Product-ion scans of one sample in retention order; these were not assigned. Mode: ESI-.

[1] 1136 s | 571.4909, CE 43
high (30-70%): 101.0687	111.0787	120.0150	152.9963	206.0390	248.0236	256.9707	277.0108	280.9302	335.9997	343.9861	354.9819	376.9732	378.9861	390.9647	391.9793	395.9741	403.2547	410.0738	438.9735	444.9911	528.0750	529.0781
top (above 70% of base peak): 103.0352	208.9789	231.0031	232.9813	535.3516

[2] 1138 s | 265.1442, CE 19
low (below 10%): 104.9885	107.0466	109.0294	115.0475	121.0448	122.0183	135.0248	141.9990	151.9943	161.1251	170.9819	178.9772	191.9877	196.0176	210.9966	220.8520	223.0551	226.9990	238.0470	242.0282	246.0268	248.0680	248.9890
top (above 70% of base peak): 265.1444

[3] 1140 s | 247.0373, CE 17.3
mid (10-30%): 119.0024	122.0273	229.0070
high (30-70%): 230.0564
top (above 70% of base peak): 175.0257

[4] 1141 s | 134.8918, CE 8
low (below 10%): 101.9268
mid (10-30%): 107.0102
high (30-70%): 100.9239
top (above 70% of base peak): 134.8922

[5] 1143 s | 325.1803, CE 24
low (below 10%): 112.9619	118.0247	127.0068	132.9937	151.0556	169.9849	175.0398	185.0037	185.0153	198.0275	206.9699	213.0042	237.0488	240.0498	245.9769	253.0129	254.0201	265.1318	267.1154	269.0775	270.0766	299.0065
mid (10-30%): 184.0161	209.0437	239.0504
high (30-70%): 183.0089
top (above 70% of base peak): 238.0471	325.1793

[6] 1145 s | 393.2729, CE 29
low (below 10%): 203.0065
mid (10-30%): 109.0236	132.9933	266.1927	304.9846	313.9951	322.0923	322.1173	366.0275	374.0520
high (30-70%): 202.9916	211.0977	223.0342	239.0203	278.0214	283.0280	309.0089	348.9895	356.9711	366.9740
top (above 70% of base peak): 178.9772	190.0437	276.9869	355.0001

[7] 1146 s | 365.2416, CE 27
high (30-70%): 134.0350	136.0870	149.0512	149.0892	175.0396	177.9910	195.0617	199.9863	206.0190	211.0320	217.0480	238.9772	240.0011	242.9717	244.9622	260.9994	311.1572	312.1038	327.9745	328.9907	334.0750
top (above 70% of base peak): 116.9981	195.1756	211.9941	260.9669	281.9939	318.9995	351.1989

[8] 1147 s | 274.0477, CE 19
low (below 10%): 116.0288	213.9912
mid (10-30%): 103.0249	119.0085	142.0197	143.0173	148.9660	158.0067	158.9867	182.0018	200.0311	203.0313	203.0551	215.9875	216.0310	220.0612	234.9839	248.0948	254.9644	255.9996	257.8694
high (30-70%): 118.9986	151.0299	202.0458	258.8939
top (above 70% of base peak): 174.0600

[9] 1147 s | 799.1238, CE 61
low (below 10%): 119.0159	128.9922	209.0672	220.0185	246.0424	291.0357	326.0299	459.0830	484.0852	530.0717	530.9378	540.9860	575.1160	577.1191	607.1189	655.1393	682.1317	683.1442	713.1616
mid (10-30%): 118.0266	290.0287	424.0517	529.0789	576.1127	605.1110	711.1412
high (30-70%): 528.0790
top (above 70% of base peak): 604.1080

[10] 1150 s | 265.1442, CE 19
low (below 10%): 108.0064	108.9896	116.9903	117.9980	123.0396	130.0678	149.0255	158.8484	162.0857	166.9899	169.1587	202.0965	206.9858	207.0396	212.1311	217.9985	239.0363	244.9819	254.2477
mid (10-30%): 201.9611
top (above 70% of base peak): 265.1433

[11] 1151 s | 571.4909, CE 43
high (30-70%): 148.0452	159.1028	200.9923	205.0257	260.9839	276.9814	284.9837	297.9961	354.0649	354.2455	363.9786	370.9737	405.9821	411.9221	415.2077	481.9694	491.9505	519.4495
top (above 70% of base peak): 164.0064	173.1147	207.9778	351.0020	364.9760	388.9862	401.2574	414.9736	427.2346	528.0774

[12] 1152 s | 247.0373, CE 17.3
high (30-70%): 199.9911
top (above 70% of base peak): 176.0453

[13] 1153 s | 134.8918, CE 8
low (below 10%): 109.0257
top (above 70% of base peak): 134.8903

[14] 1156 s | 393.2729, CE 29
mid (10-30%): 149.0934	167.2136	203.0119	306.0649	307.9780	332.9939	337.2007	354.9871
high (30-70%): 130.0782	202.0600	224.9802	225.0068	229.9989	255.2156	284.9942	288.9767	321.1128	339.1476	339.1986	340.9985	349.3246
top (above 70% of base peak): 147.0009	258.9160	267.0583	312.9843	328.9765

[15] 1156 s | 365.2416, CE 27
mid (10-30%): 145.0105	154.0013	239.0472	248.9896	278.0603	311.0098	351.0940
high (30-70%): 114.0863	125.0212	126.9049	164.0015	205.1475	220.1059	238.0470	252.9399	252.9867	259.9873	267.0029	289.0063	297.1487	298.0020	309.1458	326.9450
top (above 70% of base peak): 102.8694	130.0857	223.9914	277.0512	292.1164

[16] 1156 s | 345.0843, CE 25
mid (10-30%): 108.0211	111.0081	115.0486	118.0266	128.9963	134.0316	160.9989	187.0125	188.0328	197.9777	211.9738	225.0617	238.0308	246.0962	247.0867	248.9731	254.0459	291.0220	291.0936	291.1115	304.0975	325.0047
high (30-70%): 120.0226	225.0251	245.0904	253.0324	345.0840
top (above 70% of base peak): 119.0140

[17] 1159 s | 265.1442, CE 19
low (below 10%): 116.9903	132.9984	150.8845	158.9973	159.0282	186.0149	188.9939	189.0317	197.0089	207.9894	224.9848	226.9909	238.9557
top (above 70% of base peak): 265.1433

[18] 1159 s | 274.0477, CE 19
low (below 10%): 168.9870
mid (10-30%): 184.1050	233.0929	235.0094	240.9060
high (30-70%): 161.0813	186.0376	213.0324
top (above 70% of base peak): 161.9907	202.0555	254.9841

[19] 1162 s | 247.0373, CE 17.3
high (30-70%): 143.9692
top (above 70% of base peak): 170.0563

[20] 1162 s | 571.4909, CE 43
high (30-70%): 113.0100	125.0448	126.0981	145.0022	175.1133	182.9822	198.1149	228.9848	237.0005	237.1293	273.9840	287.2123	291.0045	315.2059	335.0049	335.9997	340.9773	343.1669	365.9809	393.9741	399.9761	408.2207	413.0255	445.2551	483.9742	528.0702
top (above 70% of base peak): 414.9669	504.9637

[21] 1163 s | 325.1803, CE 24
low (below 10%): 118.0273	119.0489	146.0226	149.0969	154.0967	175.0396	184.0138	185.0141	197.0233	203.0113	209.0422	239.0484	240.0498	244.9787	253.0210	254.0102	262.0240	265.9952	267.0981	279.9933
high (30-70%): 183.0094
top (above 70% of base peak): 238.0463	325.1794

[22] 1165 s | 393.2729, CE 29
low (below 10%): 185.0416	279.9914	313.2322	316.9749
mid (10-30%): 116.9258	152.0488	165.0918	203.0414	261.9842	270.9879	337.1935
high (30-70%): 174.0506	185.0095
top (above 70% of base peak): 339.1930

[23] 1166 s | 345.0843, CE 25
low (below 10%): 111.9984	170.0836	173.0755	188.0328	192.9539	249.9963	250.0237	262.0405	266.0918	276.0319	278.9607	306.9766	318.0246	320.1142
mid (10-30%): 120.0155	155.9788	161.9997	182.9963	225.1451	242.9717	245.0930	257.0929	280.9682	297.9845	302.9872	305.9917
high (30-70%): 345.0811
top (above 70% of base peak): 119.0143

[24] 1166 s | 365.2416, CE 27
low (below 10%): 323.0304
mid (10-30%): 185.9894	239.0515	266.0362
high (30-70%): 126.9990	134.0352	153.8480	154.9994	164.0044	195.0830	205.1553	217.9930	256.9811	297.0107	309.0111	312.0607	351.1922
top (above 70% of base peak): 112.9728	137.0091	294.0059	346.9896

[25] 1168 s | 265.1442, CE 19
low (below 10%): 111.0053	118.0306	134.9843	155.0186	168.9891	180.9825	190.0816	207.0599	216.9964	225.9877	228.9965	232.0536	238.9934	249.7154
top (above 70% of base peak): 265.1432

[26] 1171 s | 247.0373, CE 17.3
mid (10-30%): 203.0479
high (30-70%): 110.0784	116.0031
top (above 70% of base peak): 104.9990

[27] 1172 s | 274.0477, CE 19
mid (10-30%): 194.9761	205.9741	210.9818	220.0568	232.9765
high (30-70%): 116.9266	126.0179	195.0220	214.9040	215.0163	217.9911	235.0053	238.0089
top (above 70% of base peak): 113.0219	125.0953	146.0228	174.0562	188.0329

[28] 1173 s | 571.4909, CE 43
high (30-70%): 112.0016	125.0952	157.0279	157.0802	159.0985	185.0179	293.0098	312.9223	336.0209	347.0479	367.9955	368.9935	428.2298	437.0132	438.0085	438.1193	439.9955	442.9889	443.9849	448.9457	450.9624	454.9153	512.8894
top (above 70% of base peak): 219.0887	248.0244	336.9860	389.0344	461.0952

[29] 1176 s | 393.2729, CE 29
mid (10-30%): 121.0471	132.0345	154.0834	247.0121	271.0735	352.9785	353.0480
high (30-70%): 144.0227	228.0437	316.9947	339.1953	354.9871	378.1031
top (above 70% of base peak): 164.9934	237.9935	238.0432

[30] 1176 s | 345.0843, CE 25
low (below 10%): 121.0197	128.9306	161.0022	165.1293	171.1295	238.0470	245.0999	246.0992	249.0097	258.9889	275.0724	279.0890	291.0993	304.9933	308.9438	308.9818	329.0219
mid (10-30%): 107.0357	116.9941	145.0450	198.9984	216.9816	275.1643	285.2244	288.9825	302.0244
high (30-70%): 253.0342
top (above 70% of base peak): 119.0143

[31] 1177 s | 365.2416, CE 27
mid (10-30%): 132.0274	155.0314	178.9773	197.0577	278.0381	297.0098	311.0024	313.2181	331.0588
high (30-70%): 216.9719	244.9804	258.0930	273.0616	281.0119	297.9897	299.0063	302.8721	302.9752	311.1694	314.9789	322.9866	326.9851	329.1051	346.9896	347.1323
top (above 70% of base peak): 220.9848	238.0473	251.0886

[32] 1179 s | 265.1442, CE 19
low (below 10%): 100.9027	121.0252	147.9859	161.9886	171.0001	192.0263	197.0179	218.0856	242.2896
mid (10-30%): 216.9887
top (above 70% of base peak): 265.1441

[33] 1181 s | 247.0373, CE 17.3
high (30-70%): 196.4100	220.9695
top (above 70% of base peak): 175.0394

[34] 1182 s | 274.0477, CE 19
mid (10-30%): 107.0210	113.9794	145.0144	186.0519	197.0381	203.9999	214.9139	226.9723	238.7997	254.9367	258.9160
high (30-70%): 117.0057	128.9922	140.0349	164.9906	202.0235	203.0175	203.0462	237.0059	255.0256
top (above 70% of base peak): 202.0472

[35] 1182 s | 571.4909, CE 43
mid (10-30%): 119.0141	200.0703	214.9856	216.0079	252.0065	412.9758	421.9684	432.9754	478.0178	494.9824	501.1129	516.3094	524.9614	527.9734	551.0054
high (30-70%): 113.0137	115.0272	183.1288	275.2230	302.9880	326.9851	328.9847	334.9839	381.9929	414.0166	516.9595	528.0723
top (above 70% of base peak): 445.2632

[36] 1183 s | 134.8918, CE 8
mid (10-30%): 100.9222
top (above 70% of base peak): 134.8907

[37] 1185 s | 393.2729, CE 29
mid (10-30%): 116.0543	305.0041	339.1858	376.0510
high (30-70%): 108.8987	116.9263	165.0873	202.0455	220.9642	242.9825	286.0070	321.1000	337.2007	366.9540
top (above 70% of base peak): 216.0079	235.1601	268.0063	298.9945	324.9859	356.9720

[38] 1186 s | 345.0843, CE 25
low (below 10%): 100.0390	110.0353	160.0265	220.1265	253.0056	262.0744	263.0957	264.9910	279.9917	298.0197
mid (10-30%): 116.9940	118.0260	118.9821	121.0279	126.0670	159.0205	187.0553	232.9765	245.0930	248.9639	266.9825	267.9810	284.0499	291.0416	297.9416
high (30-70%): 124.0152	345.0816
top (above 70% of base peak): 119.0125

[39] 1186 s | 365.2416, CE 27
mid (10-30%): 116.0319	161.0593	211.0977	220.9828	232.9813	267.0696	270.0265	278.9806	280.0150	295.0098	299.0728	307.0068
high (30-70%): 113.0508	115.0235	148.9978	164.0064	170.9773	233.0013	240.9786	253.9813	262.0067	263.1610	288.9885	305.9956	311.1590	333.0792
top (above 70% of base peak): 133.9589	238.0470

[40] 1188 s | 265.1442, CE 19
low (below 10%): 164.0159	192.0456	205.0157	216.9867	224.0802	226.9776	228.9856	237.0380	251.9378
top (above 70% of base peak): 265.1432

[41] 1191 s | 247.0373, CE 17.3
high (30-70%): 157.0309	175.0357	226.9776
top (above 70% of base peak): 115.0367	173.0777

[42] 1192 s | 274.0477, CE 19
mid (10-30%): 101.0142	177.0632	178.9912	182.9916	186.0235	195.0246	203.0511	205.0107	219.1700	220.0607	245.0549	247.0045
high (30-70%): 101.0025	147.0302	206.9843	233.0273
top (above 70% of base peak): 202.0501

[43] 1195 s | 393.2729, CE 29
low (below 10%): 333.9795
mid (10-30%): 121.0931	220.9858	236.9791	295.9914	304.9846	312.9902	314.9583	339.0543	339.1922	350.0447
high (30-70%): 118.9683	125.0562	146.0228	210.0971	252.0041	266.0123	268.1062	310.9853	329.9953	355.0001	356.9711	373.9775
top (above 70% of base peak): 150.9996	188.9896	375.9739

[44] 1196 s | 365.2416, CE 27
mid (10-30%): 279.0018	285.9893	286.1955	316.0010	318.9893	327.9932	337.9908	340.9836
high (30-70%): 129.0070	160.9993	162.0192	165.0135	169.0025	175.0391	194.9808	208.0130	219.0226	239.0634	277.0474	297.9852	302.9995	311.1702	320.9747	326.9788	347.0013	349.0942
top (above 70% of base peak): 257.0050	311.1510

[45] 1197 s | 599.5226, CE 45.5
high (30-70%): 111.0714	119.0100	157.0278	169.0751	187.0934	190.0492	208.9797	216.9058	272.9867	279.0774	350.0186	363.9520	388.9450	390.9700	425.0208	441.9739	491.3622	502.9625
top (above 70% of base peak): 148.9960	150.0133	158.0854	252.9727	340.9815	363.0360	378.9973	403.9900	453.0702	523.2693

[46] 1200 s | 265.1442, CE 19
low (below 10%): 130.9891	137.0961	145.0147	160.0168	160.9970	167.0033	167.1968	168.0985	197.9998	201.9859	248.9732
top (above 70% of base peak): 265.1435

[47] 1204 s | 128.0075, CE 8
mid (10-30%): 127.8952
top (above 70% of base peak): 128.0064

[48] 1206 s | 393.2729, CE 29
low (below 10%): 297.0107	336.9898
mid (10-30%): 130.0822	211.0085	244.9846	247.0922	249.8089	272.9916	281.1439	282.0166	309.0239	315.9861	354.9608	361.0086
high (30-70%): 100.9293	143.1048	339.1876	374.9562	376.9802
top (above 70% of base peak): 165.0875	172.0083

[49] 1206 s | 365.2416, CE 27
mid (10-30%): 164.0045	173.0139	224.0632	279.0227	286.9625	290.0027	321.9485	327.9743
high (30-70%): 108.9822	125.9886	140.9928	182.0887	190.9897	205.1556	216.9881	231.0000	238.0416	239.0742	244.0149	277.0510	293.1766	318.9847	325.0598	348.9812
top (above 70% of base peak): 146.9965	149.0938	241.0273	328.9774

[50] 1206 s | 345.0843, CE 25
low (below 10%): 108.9895	118.9920	153.0563	195.0638	232.0657	248.9684	291.0907	292.0958	331.0272
mid (10-30%): 135.0288	144.0107	147.0213	161.0079	168.1422	205.9953	226.0395	227.1507	242.9839	245.0908	253.0338	261.0182	266.9331	300.0790	309.1521	325.0097	328.0048
high (30-70%): 345.0837
top (above 70% of base peak): 119.0144

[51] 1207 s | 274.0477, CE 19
mid (10-30%): 180.0041	195.0101	240.9040
high (30-70%): 111.0020	119.0063	130.9867	155.9867	165.0068	194.9809	195.0301	204.0461	205.1553	229.1230	235.0106
top (above 70% of base peak): 166.9901	202.0520	258.9107

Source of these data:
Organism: Homo sapiens
Mass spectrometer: Agilent 6550 QTOF
Clinical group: unexplained infertility
Method: HILIC negative mode
Material: follicular fluid
Sample: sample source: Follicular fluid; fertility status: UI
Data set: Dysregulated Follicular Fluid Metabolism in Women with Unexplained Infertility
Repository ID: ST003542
